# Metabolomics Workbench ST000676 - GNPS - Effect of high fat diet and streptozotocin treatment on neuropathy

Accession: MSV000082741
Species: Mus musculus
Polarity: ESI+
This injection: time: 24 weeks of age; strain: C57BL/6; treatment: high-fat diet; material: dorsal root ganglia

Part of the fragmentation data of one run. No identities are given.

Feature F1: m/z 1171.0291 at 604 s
(508.5811 1000)|(1171.0183 802)

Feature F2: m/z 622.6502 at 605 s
(622.6519 1000)|(576.6456 322)|(604.6331 183)|(338.3747 42)|(356.3988 19)|(282.3151 19)

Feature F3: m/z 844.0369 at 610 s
(184.0717 1000)|(577.5003 751)|(825.8345 699)|(659.5993 535)|(565.6587 496)|(573.4832 333)|(659.5815 268)|(564.5920 248)|(545.4364 81)|(523.4775 79)

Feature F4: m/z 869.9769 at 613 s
(549.5034 1000)|(599.5038 928)|(685.6117 745)|(184.0703 600)|(601.5035 465)|(853.7247 462)|(573.4813 454)|(684.6028 413)|(573.4615 378)|(597.4877 232)|(317.2488 225)|(599.4933 155)|(184.0926 86)|(575.5099 76)

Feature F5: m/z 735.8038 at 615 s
(648.7004 1000)|(735.8049 487)|(88.1132 81)|(184.0744 71)

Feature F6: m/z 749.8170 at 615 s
(648.7042 1000)|(749.8155 969)|(662.7074 266)|(102.1276 165)|(732.7661 101)|(662.7342 98)|(340.3609 62)|(184.0768 42)|(522.5927 35)

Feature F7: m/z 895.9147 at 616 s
(551.5048 1000)|(623.5070 509)|(836.6194 203)|(88.1124 185)|(879.7347 176)|(878.7569 173)|(878.7332 165)|(599.4951 164)|(860.7144 161)|(575.4904 156)|(311.2440 155)|(574.4954 144)|(827.7222 140)|(550.4866 123)|(881.7539 119)|(827.6985 108)|(609.8708 105)|(881.7171 104)|(710.6117 93)|(879.7656 89)|(595.4647 85)|(591.8164 85)

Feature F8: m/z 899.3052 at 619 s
(601.5182 1000)|(599.5027 834)|(577.5180 771)|(602.5220 652)|(600.5071 591)|(882.7621 552)|(578.5225 517)|(881.7602 309)|(625.5183 309)|(626.5207 242)|(603.5338 163)|(604.5374 118)|(575.5021 113)|(339.2891 81)|(313.2728 73)|(287.2367 68)|(576.5044 66)|(899.3098 65)|(551.5011 63)|(864.7539 50)|(597.4910 44)|(269.2262 43)

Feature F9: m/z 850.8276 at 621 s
(577.5078 1000)|(576.5048 900)|(551.4951 552)|(550.4901 466)|(579.5234 463)|(553.5086 445)|(552.5053 433)|(578.5201 406)|(575.5022 394)|(549.4857 181)|(605.5400 134)|(604.5360 102)|(833.7490 90)|(848.0491 33)

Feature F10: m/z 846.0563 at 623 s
(536.6103 1000)|(661.6072 577)|(575.5074 158)|(184.0742 153)|(549.4945 114)|(537.5991 97)|(661.6459 89)|(601.5216 43)|(785.8066 39)|(573.4785 33)

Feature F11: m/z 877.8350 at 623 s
(578.5148 1000)|(577.5088 981)|(603.5242 848)|(604.5284 782)|(579.5242 702)|(576.5051 551)|(580.5269 543)|(602.5215 432)|(860.7686 291)|(575.5002 155)|(605.5389 145)|(606.5427 132)|(601.5179 89)|(842.7573 50)|(874.9879 42)

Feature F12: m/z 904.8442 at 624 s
(604.5289 1000)|(605.5339 858)|(603.5254 722)|(606.5435 443)|(602.5200 303)|(607.5453 277)|(887.7841 265)|(601.5160 64)|(869.7766 33)

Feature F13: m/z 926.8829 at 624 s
(536.6124 1000)|(627.5331 772)|(629.5488 705)|(601.5177 671)|(909.7893 559)|(604.5398 138)|(605.5391 134)|(599.5015 115)|(603.5331 101)|(626.5229 50)|(891.7761 49)|(578.5187 41)|(579.5235 37)|(625.5129 36)

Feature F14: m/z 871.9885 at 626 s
(575.5018 1000)|(184.0741 758)|(573.4836 729)|(601.5239 567)|(599.5057 524)|(853.7564 439)|(687.6034 293)|(855.7031 277)|(589.5139 250)|(855.7361 239)|(551.5130 234)|(600.5199 208)|(574.4930 196)|(687.6374 192)|(593.6673 178)|(536.5969 154)|(853.7894 151)|(600.4837 137)|(592.6337 124)|(869.8953 101)|(854.7234 101)|(536.6208 100)

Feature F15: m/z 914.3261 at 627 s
(914.3264 1000)|(610.8726 351)|(609.8658 317)|(611.8783 260)|(612.8840 153)|(613.8901 61)|(608.8593 31)

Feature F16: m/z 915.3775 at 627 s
(611.8777 1000)|(610.8714 948)|(612.8842 641)|(613.8886 257)|(609.8638 100)|(614.8940 32)

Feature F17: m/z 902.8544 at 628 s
(603.5253 1000)|(602.5211 906)|(605.5400 691)|(604.5368 672)|(885.7811 551)|(601.5149 536)|(600.5067 213)|(629.5421 94)|(867.7684 77)|(607.5562 66)|(606.5513 65)|(599.5034 62)|(578.5192 59)|(579.5255 57)|(628.5361 51)|(577.5154 51)|(899.9129 50)|(265.2504 31)

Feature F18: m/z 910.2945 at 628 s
(910.2999 1000)|(609.8624 164)|(608.8587 162)|(603.5237 153)|(607.8538 150)|(606.8419 142)|(605.8376 141)|(602.5206 111)|(611.8702 94)|(610.8822 92)|(604.5336 75)|(606.8643 61)|(605.5392 58)|(601.5127 43)|(629.5355 39)|(902.7994 39)|(600.4891 35)|(628.5327 32)|(625.5020 29)|(289.2552 28)|(553.4816 25)|(907.8531 24)

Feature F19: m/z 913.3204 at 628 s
(913.3193 1000)|(609.8641 267)|(610.8713 228)|(608.8598 218)|(611.8760 146)|(612.8865 79)|(613.8912 35)|(591.5315 32)|(607.8536 19)|(592.5382 18)|(896.7728 14)|(625.5259 9)

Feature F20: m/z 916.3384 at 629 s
(916.3382 1000)|(611.8783 464)|(612.8859 432)|(613.8922 169)|(610.8690 43)|(614.8952 18)|(616.5410 17)

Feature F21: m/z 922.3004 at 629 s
(922.3018 1000)|(616.9034 18)|(617.8956 10)|(613.8887 8)|(577.5254 8)|(615.8965 7)|(633.8571 6)|(614.8930 6)|(612.8932 5)

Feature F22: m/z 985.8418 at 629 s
(985.8393 1000)|(102.1289 260)|(103.0877 60)|(88.1127 49)|(601.4987 41)|(184.0703 33)|(884.7459 32)|(968.7871 28)|(103.1311 27)|(590.5255 26)|(903.7517 21)|(638.5422 20)|(700.5380 19)|(603.5421 17)|(602.5446 17)|(601.5176 17)|(967.9272 17)|(884.7744 16)|(129.1011 12)|(867.7664 10)|(589.5126 9)

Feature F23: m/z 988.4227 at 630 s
(988.4290 1000)|(906.7548 198)|(88.1128 80)|(715.6298 27)|(577.5206 24)|(930.7563 22)|(689.6035 19)|(930.7839 19)|(905.7747 15)|(717.6332 11)|(971.8516 11)|(920.7525 9)|(905.7592 9)|(903.7198 8)|(689.6322 7)

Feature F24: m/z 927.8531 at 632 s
(910.7939 1000)|(628.5373 929)|(604.5375 559)|(654.5527 529)|(578.5209 502)|(627.5336 448)|(603.5339 336)|(577.5178 314)|(630.5520 296)|(606.5527 266)|(653.5508 217)|(602.5222 180)|(626.5241 175)|(629.5502 143)|(605.5488 134)|(892.7816 127)|(601.5143 118)|(625.5135 107)|(339.2881 72)|(600.5072 72)|(537.6154 70)|(315.2675 55)

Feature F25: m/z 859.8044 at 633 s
(577.5176 1000)|(603.5356 583)|(841.7612 51)|(575.4963 33)

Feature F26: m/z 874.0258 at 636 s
(575.5038 1000)|(601.5139 732)|(184.0731 730)|(576.5029 570)|(577.5181 512)|(600.5012 438)|(856.7463 350)|(602.5268 291)|(689.6426 247)|(599.5065 207)|(603.5316 173)|(574.4965 150)|(574.4727 109)|(185.0779 108)|(689.6670 107)|(573.4819 74)|(688.6271 59)|(857.7645 51)|(578.5385 43)

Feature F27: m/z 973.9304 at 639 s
(88.1134 1000)|(907.7726 148)|(89.1167 97)|(603.5344 91)|(89.0720 74)|(956.8312 73)

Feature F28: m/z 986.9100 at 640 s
(986.9036 1000)|(102.1282 120)|(591.5281 15)|(603.5327 12)|(88.1144 10)|(969.8337 9)|(885.7877 7)|(578.5221 6)|(604.5292 6)

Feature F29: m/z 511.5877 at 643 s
(357.3923 1000)|(356.3892 413)|(339.3830 36)

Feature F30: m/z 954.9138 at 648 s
(564.6438 1000)|(633.5778 111)|(653.5443 109)|(937.8211 99)|(605.5485 66)|(655.5656 64)|(627.5412 33)

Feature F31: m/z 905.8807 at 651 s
(606.5514 1000)|(604.5368 854)|(605.5491 650)|(603.5335 539)|(608.5679 171)|(632.5697 102)|(607.5650 85)|(888.8116 77)|(578.5209 66)|(631.5646 43)|(577.5172 38)|(576.5063 34)

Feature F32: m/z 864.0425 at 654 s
(564.5413 1000)|(590.5578 931)|(563.5389 501)|(589.5530 404)|(846.7974 258)|(578.5190 193)|(577.5166 107)|(604.5357 70)

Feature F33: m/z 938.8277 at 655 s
(938.8397 1000)|(921.8282 113)|(591.5714 112)|(589.5576 63)|(639.5662 61)|(651.5308 25)|(653.5486 13)|(613.5676 12)|(637.5517 11)|(592.5737 10)|(88.1132 9)|(872.7806 9)|(641.5886 9)|(617.5989 8)|(580.5504 8)|(611.5356 8)|(856.7385 8)|(679.5801 7)|(563.5258 6)|(665.5696 6)|(593.5699 6)|(617.5759 6)

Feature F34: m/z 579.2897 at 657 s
(301.1419 1000)|(579.2933 180)

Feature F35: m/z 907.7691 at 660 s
(606.5521 1000)|(605.5487 631)|(608.5670 543)|(607.5645 295)|(634.5840 162)|(578.5206 114)|(633.5802 69)|(577.5184 68)|(580.5346 46)

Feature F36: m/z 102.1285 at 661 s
(102.1286 1000)|(60.0474 514)|(60.0842 337)|(58.0680 105)|(74.0988 60)|(72.0833 18)|(57.0738 16)

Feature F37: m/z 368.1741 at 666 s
(88.1137 1000)|(89.1164 444)|(90.1207 119)|(199.9653 60)|(323.3169 60)|(308.0742 33)|(281.0922 32)

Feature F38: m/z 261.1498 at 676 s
(98.9767 1000)|(160.0050 400)|(99.9808 356)|(142.0417 283)|(242.9692 247)|(163.0602 151)|(201.0635 112)|(201.0744 112)|(160.0329 100)|(135.1128 92)|(200.0536 56)|(158.9857 50)

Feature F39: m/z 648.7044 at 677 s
(648.7070 1000)|(631.6700 142)|(338.3785 34)|(264.2664 27)|(630.6093 25)|(613.6618 23)|(326.3773 18)|(272.2896 18)|(618.7037 11)|(347.3674 8)|(340.3861 7)|(588.9553 7)|(305.2542 7)|(83.0844 6)|(370.4173 6)|(646.6874 5)|(284.2948 5)|(630.6435 5)

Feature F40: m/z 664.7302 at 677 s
(664.7239 1000)|(608.3966 107)|(496.2715 101)|(552.3276 67)|(629.5370 44)|(549.4830 29)|(552.3562 28)|(495.2694 24)|(342.3800 21)|(646.6390 19)|(384.1416 15)|(216.2348 13)|(607.3804 13)|(662.6172 13)|(383.1415 12)|(439.2082 12)|(551.3359 12)|(258.2836 11)|(268.2925 10)|(468.5121 9)|(174.1842 9)|(608.6631 8)

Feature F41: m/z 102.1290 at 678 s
(102.1280 1000)|(60.0472 648)|(60.0835 339)|(58.0675 124)|(74.0973 63)|(57.0737 26)

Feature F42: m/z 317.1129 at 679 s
(317.1142 1000)|(256.9694 51)|(88.1156 36)|(128.9555 25)|(264.2346 18)

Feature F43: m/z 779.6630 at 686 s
(779.6559 1000)|(744.6217 384)|(743.4534 118)|(473.3318 42)|(474.3294 40)|(116.1447 36)|(221.0462 34)|(222.0487 34)|(622.7280 33)|(762.6514 32)|(390.3008 29)|(664.6296 29)|(411.3212 25)|(726.6107 24)|(193.0207 21)|(622.7042 19)|(606.5632 16)|(762.7752 16)|(237.0501 14)|(743.4868 14)|(461.2676 12)|(762.6137 12)

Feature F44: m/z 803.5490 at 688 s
(413.2657 1000)|(803.5443 430)

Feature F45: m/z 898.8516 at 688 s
(620.7044 1000)|(601.5155 460)|(599.5036 370)|(881.7675 116)|(713.6379 91)|(881.7325 56)|(603.5278 51)

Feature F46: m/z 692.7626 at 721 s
(692.7640 1000)|(414.2693 415)|(328.3582 296)|(413.2664 271)|(577.5187 242)|(301.1414 126)|(300.3255 87)|(302.1452 85)|(370.4042 71)|(454.4967 65)|(282.3160 40)|(538.5908 40)|(412.4485 35)|(286.3110 35)|(496.5456 20)

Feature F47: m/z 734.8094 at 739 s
(734.8089 1000)|(184.0731 125)|(282.3156 41)|(244.2636 28)|(300.3253 23)|(272.2969 18)|(328.3585 17)|(286.3092 15)|(312.3599 12)|(580.6348 9)|(496.5525 7)|(538.5773 6)|(454.4985 6)|(396.4572 5)

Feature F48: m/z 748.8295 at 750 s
(748.8229 1000)|(300.3243 518)|(284.3309 16)

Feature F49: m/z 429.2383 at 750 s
(429.2398 1000)|(383.3260 182)|(371.1561 63)|(88.1137 49)|(411.2870 41)|(301.1450 24)|(410.9235 19)|(369.2325 18)|(102.1239 16)|(308.9694 16)|(265.0014 15)|(342.2031 13)|(59.0634 12)|(295.1940 12)|(346.9756 9)|(107.9690 8)|(324.9783 7)|(244.8982 7)|(89.1190 7)
